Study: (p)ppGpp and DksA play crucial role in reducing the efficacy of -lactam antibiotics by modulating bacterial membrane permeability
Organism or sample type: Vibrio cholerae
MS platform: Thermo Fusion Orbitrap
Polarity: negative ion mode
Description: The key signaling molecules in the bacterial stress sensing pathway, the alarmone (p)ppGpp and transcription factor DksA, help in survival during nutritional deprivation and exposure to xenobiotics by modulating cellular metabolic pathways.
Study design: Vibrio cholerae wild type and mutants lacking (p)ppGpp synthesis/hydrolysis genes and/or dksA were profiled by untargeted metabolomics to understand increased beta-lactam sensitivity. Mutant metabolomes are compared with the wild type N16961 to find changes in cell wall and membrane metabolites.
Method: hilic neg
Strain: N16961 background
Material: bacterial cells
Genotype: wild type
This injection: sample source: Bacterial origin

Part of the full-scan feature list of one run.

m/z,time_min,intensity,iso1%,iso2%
141.9237,3.10,2.5e4,-,-
450.9156,3.10,2.4e4,-,-
378.9801,3.10,2.3e4,-,-
173.0567,3.10,2.0e4,-,-
467.2442,3.10,2.0e4,26,-
564.8012,3.10,1.5e4,-,-
492.8658,3.10,1.5e4,-,-
269.2488,3.10,1.4e4,-,-
398.9649,3.10,1.3e4,-,-
526.8452,3.10,1.2e4,-,-
454.9099,3.10,1.2e4,-,-
329.1527,3.10,1.1e4,-,-
400.9621,3.10,1.1e4,-,-
562.8041,3.10,9.9e3,-,-
548.8272,3.10,9.2e3,-,-
674.7106,3.10,9.2e3,-,-
638.7340,3.10,9.2e3,-,-
406.9494,3.10,9.1e3,-,-
472.8974,3.10,9.1e3,-,-
438.9832,3.10,9.1e3,-,-
712.6662,3.10,9.0e3,-,-
418.9336,3.10,8.8e3,-,-
706.3544,3.10,8.5e3,-,-
435.1523,3.10,8.5e3,-,-
155.0461,3.10,8.2e3,-,-
542.5154,3.10,8.0e3,-,-
123.9019,3.10,7.8e3,-,-
573.1285,3.10,7.7e3,-,-
227.0050,3.10,7.6e3,-,-
304.0476,3.10,7.6e3,-,-
692.3780,3.10,7.5e3,-,-
293.0660,3.10,7.3e3,-,-
243.0063,3.10,6.6e3,-,-
200.1737,3.10,6.4e3,-,-
361.7133,3.10,5.8e3,-,-
220.0827,3.10,5.8e3,-,-
299.2594,3.10,5.2e3,-,-
118.9693,3.10,5.0e3,-,-
365.0507,3.13,5.5e4,13,-
330.0693,3.13,4.2e4,-,-
268.0711,3.13,3.4e4,-,-
571.1314,3.13,2.4e4,-,-
152.9862,3.13,1.8e4,-,-
258.0621,3.13,1.7e4,-,-
194.9968,3.13,1.5e4,-,-
242.7904,3.13,1.4e4,-,-
535.1545,3.13,1.3e4,-,-
175.0247,3.13,1.2e4,-,-
566.7983,3.13,9.6e3,-,-
676.7078,3.13,9.6e3,-,-
683.0197,3.13,9.3e3,-,-
640.7310,3.13,9.2e3,-,-
368.0253,3.13,9.0e3,-,-
573.1105,3.13,9.0e3,-,-
474.8947,3.13,8.8e3,-,-
600.7782,3.13,8.5e3,-,-
602.7756,3.13,8.0e3,-,-
609.0870,3.13,7.2e3,-,-
524.8480,3.13,6.7e3,-,-
196.0615,3.13,6.1e3,-,-
209.8535,3.13,5.6e3,-,-
327.0293,3.13,5.4e3,-,-
436.9387,3.13,5.3e3,-,-
325.0323,3.16,1.6e4,-,-
135.0451,3.16,1.6e4,-,-
372.9883,3.16,7.2e3,-,-
397.0802,3.16,6.5e3,-,-
136.9967,3.16,6.3e3,-,-
622.7599,3.16,6.0e3,-,-
141.0920,3.18,8.7e3,-,-
704.3572,3.18,7.9e3,-,-
128.9594,3.21,5.2e4,-,-
255.8222,3.21,2.5e4,-,-
312.8694,3.21,1.4e4,-,-
360.7992,3.21,1.4e4,-,-
526.6355,3.21,1.4e4,-,-
528.6329,3.21,1.3e4,-,-
510.6616,3.21,1.1e4,-,-
602.5657,3.21,9.0e3,-,-
85.0041,3.21,6.5e3,-,-
378.7704,3.24,2.6e4,-,-
454.7004,3.24,1.5e4,-,-
450.7056,3.24,1.3e4,-,-
436.7289,3.24,1.3e4,-,-
534.7531,3.24,1.2e4,-,-
438.7261,3.24,1.0e4,-,-
342.8117,3.24,9.6e3,-,-
272.9113,3.24,8.9e3,-,-
512.6588,3.24,8.6e3,-,-
414.7470,3.24,8.4e3,-,-
412.7498,3.24,7.8e3,-,-
530.6304,3.24,7.0e3,-,-
214.9310,3.24,6.2e3,-,-
302.8405,3.27,4.6e4,-,-
254.0802,3.27,3.6e4,-,-
340.8144,3.27,2.5e4,-,-
338.8172,3.27,2.3e4,-,-
452.7030,3.27,1.9e4,-,-
570.9214,3.27,1.7e4,-,-
380.7678,3.27,1.2e4,-,-
